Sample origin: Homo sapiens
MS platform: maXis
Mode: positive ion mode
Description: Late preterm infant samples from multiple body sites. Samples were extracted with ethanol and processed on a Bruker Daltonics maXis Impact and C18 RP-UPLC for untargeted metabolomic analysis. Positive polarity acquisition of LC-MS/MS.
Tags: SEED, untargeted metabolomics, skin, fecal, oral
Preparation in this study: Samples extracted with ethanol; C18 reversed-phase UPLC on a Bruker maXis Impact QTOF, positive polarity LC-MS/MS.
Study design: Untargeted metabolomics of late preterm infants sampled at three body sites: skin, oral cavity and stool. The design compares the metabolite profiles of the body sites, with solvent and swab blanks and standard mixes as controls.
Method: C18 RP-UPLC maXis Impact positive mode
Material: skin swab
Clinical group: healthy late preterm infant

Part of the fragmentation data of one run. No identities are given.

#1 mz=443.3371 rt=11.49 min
SMALL, up to 8%: 179.069, 315.101, 399.235, 441.317 | MEDIUM, 8 to 33%: 389.171 | LARGE, over 33%: 443.334

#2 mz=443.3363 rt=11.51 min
SMALL, up to 8%: 315.095, 399.240 | MEDIUM, 8 to 33%: 441.324 | LARGE, over 33%: 443.337

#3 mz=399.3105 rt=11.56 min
SMALL, up to 8%: 117.959, 397.296 | MEDIUM, 8 to 33%: 115.968, 116.972, 133.976 | LARGE, over 33%: 399.310

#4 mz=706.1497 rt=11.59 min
SMALL, up to 8%: 351.223, 380.256, 438.295, 621.426 | MEDIUM, 8 to 33%: 366.139 | LARGE, over 33%: 365.138, 706.149

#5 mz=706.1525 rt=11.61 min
SMALL, up to 8%: 313.206, 467.813, 525.360, 563.386, 621.421, 679.464 | MEDIUM, 8 to 33%: 366.139 | LARGE, over 33%: 365.137, 706.149

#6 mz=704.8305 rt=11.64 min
SMALL, up to 8%: 117.088, 157.125, 190.901, 367.142, 467.310, 496.342, 505.339, 563.373, 679.459, 680.460 | MEDIUM, 8 to 33%: 366.137, 389.250, 409.265, 438.288, 525.353 | LARGE, over 33%: 365.138

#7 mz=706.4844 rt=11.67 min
SMALL, up to 8%: 117.092, 175.136, 186.124, 190.906, 203.095, 215.147, 273.189, 313.204, 322.205, 351.728, 366.144, 380.244, 409.268, 409.773, 438.288, 438.803, 447.299, 467.310, 467.806, 496.329, 496.831, 505.342, 545.370, 554.372, 563.376, 564.385, 583.897, 612.431, 621.428, 641.936, 679.455 | LARGE, over 33%: 365.139, 706.486

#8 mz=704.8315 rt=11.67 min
SMALL, up to 8%: 87.044, 115.076, 117.091, 175.138, 186.126, 233.171, 313.200, 342.217, 351.229, 380.243, 380.746, 389.259, 400.256, 429.287, 437.287, 438.789, 496.834, 563.387, 583.396, 621.416 | MEDIUM, 8 to 33%: 366.142, 409.272, 438.291, 447.292, 467.312, 467.813, 496.329, 505.339, 525.362, 679.465 | LARGE, over 33%: 365.139

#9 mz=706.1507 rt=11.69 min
SMALL, up to 8%: 117.091, 186.122, 215.146, 233.173, 313.204, 322.218, 331.211, 366.139, 380.249, 389.252, 409.270, 409.778, 438.291, 438.790, 447.290, 467.313, 467.812, 495.324, 496.331, 505.338, 506.335, 525.351, 525.856, 554.369, 554.879, 563.374, 621.428, 641.438, 679.463, 680.484 | MEDIUM, 8 to 33%: 365.138 | LARGE, over 33%: 706.150

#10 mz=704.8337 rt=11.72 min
SMALL, up to 8%: 115.077, 157.106, 342.219, 371.241, 380.757, 390.262, 410.272, 495.328, 505.329, 525.852, 554.372, 583.389, 622.421, 641.427 | MEDIUM, 8 to 33%: 117.092, 175.135, 351.226, 366.139, 380.247, 389.253, 409.266, 409.776, 438.290, 438.792, 447.295, 467.311, 467.817, 496.327, 496.834, 525.352, 563.378, 621.423, 679.456 | LARGE, over 33%: 365.137

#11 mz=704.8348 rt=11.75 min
SMALL, up to 8%: 352.230 | MEDIUM, 8 to 33%: 157.106, 157.119, 175.135, 186.125, 215.147, 313.200, 351.730, 366.139, 371.244, 380.250, 389.254, 400.265, 409.270, 438.789, 447.295, 448.296, 467.312, 467.808, 496.333, 505.336, 525.351, 525.855, 554.373, 563.379, 612.412, 621.418, 679.460, 680.470 | LARGE, over 33%: 365.139, 438.291

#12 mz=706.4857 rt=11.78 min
SMALL, up to 8%: 87.043, 117.092, 157.106, 175.134, 186.125, 313.198, 351.226, 366.139, 371.245, 380.250, 380.749, 389.251, 409.265, 409.769, 438.288, 438.793, 447.294, 448.290, 467.309, 467.817, 496.328, 496.832, 505.336, 525.350, 525.852, 545.367, 554.368, 563.377, 583.393, 621.413, 622.426, 679.462 | MEDIUM, 8 to 33%: 365.138 | LARGE, over 33%: 706.485

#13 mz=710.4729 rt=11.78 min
SMALL, up to 8%: 366.140, 706.149, 708.154 | MEDIUM, 8 to 33%: 365.139, 706.486, 707.822 | LARGE, over 33%: 706.818, 707.155, 707.489

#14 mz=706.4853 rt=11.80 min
SMALL, up to 8%: 117.092, 175.133, 186.126, 313.201, 351.224, 366.138, 371.245, 380.250, 389.251, 409.268, 409.773, 438.292, 438.788, 447.294, 448.296, 467.309, 467.814, 496.332, 496.831, 505.337, 506.339, 525.351, 525.854, 554.377, 563.380, 583.396, 612.421, 621.421, 622.419, 679.467, 680.466 | MEDIUM, 8 to 33%: 365.137 | LARGE, over 33%: 706.484

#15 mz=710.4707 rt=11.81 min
SMALL, up to 8%: 366.143, 708.154 | MEDIUM, 8 to 33%: 365.138, 706.486, 707.488, 707.821 | LARGE, over 33%: 706.819, 707.153

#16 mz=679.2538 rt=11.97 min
SMALL, up to 8%: 270.869, 288.879, 367.153, 677.414 | MEDIUM, 8 to 33%: 338.111, 366.143 | LARGE, over 33%: 337.106, 365.137

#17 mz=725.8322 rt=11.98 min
SMALL, up to 8%: 371.243, 409.266, 438.799, 467.803, 496.328, 554.378 | LARGE, over 33%: 725.829

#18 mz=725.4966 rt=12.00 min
SMALL, up to 8%: 380.247, 409.263, 710.152 | MEDIUM, 8 to 33%: 496.337 | LARGE, over 33%: 725.496

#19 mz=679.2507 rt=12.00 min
SMALL, up to 8%: 288.875, 290.880, 338.112, 367.146, 677.422 | MEDIUM, 8 to 33%: 366.141 | LARGE, over 33%: 337.105, 365.137

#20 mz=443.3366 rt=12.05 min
SMALL, up to 8%: 399.228 | LARGE, over 33%: 443.337

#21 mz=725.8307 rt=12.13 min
SMALL, up to 8%: 389.258, 409.264, 409.769, 438.289, 438.794, 467.311, 467.822, 496.327, 496.837, 525.362, 525.850, 563.367, 621.421, 670.452 | LARGE, over 33%: 725.831

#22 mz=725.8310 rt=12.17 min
SMALL, up to 8%: 90.978, 140.065, 158.969, 226.951, 252.879, 306.893, 317.903, 320.865, 388.856, 456.839, 706.476 | LARGE, over 33%: 725.828

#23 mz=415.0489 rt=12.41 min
SMALL, up to 8%: 150.064, 168.993, 177.002, 194.977, 220.989, 230.996, 240.006, 257.013, 265.019, 284.032 | MEDIUM, 8 to 33%: 105.034, 150.985, 195.011, 212.985, 239.001, 283.026 | LARGE, over 33%: 149.060

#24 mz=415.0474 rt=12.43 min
SMALL, up to 8%: 106.036, 168.995, 177.002, 194.976, 220.991, 230.996, 240.002, 257.013, 265.017, 282.032, 284.028, 343.029 | MEDIUM, 8 to 33%: 105.034, 150.064, 150.985, 195.011, 212.986, 239.000, 283.028 | LARGE, over 33%: 149.060
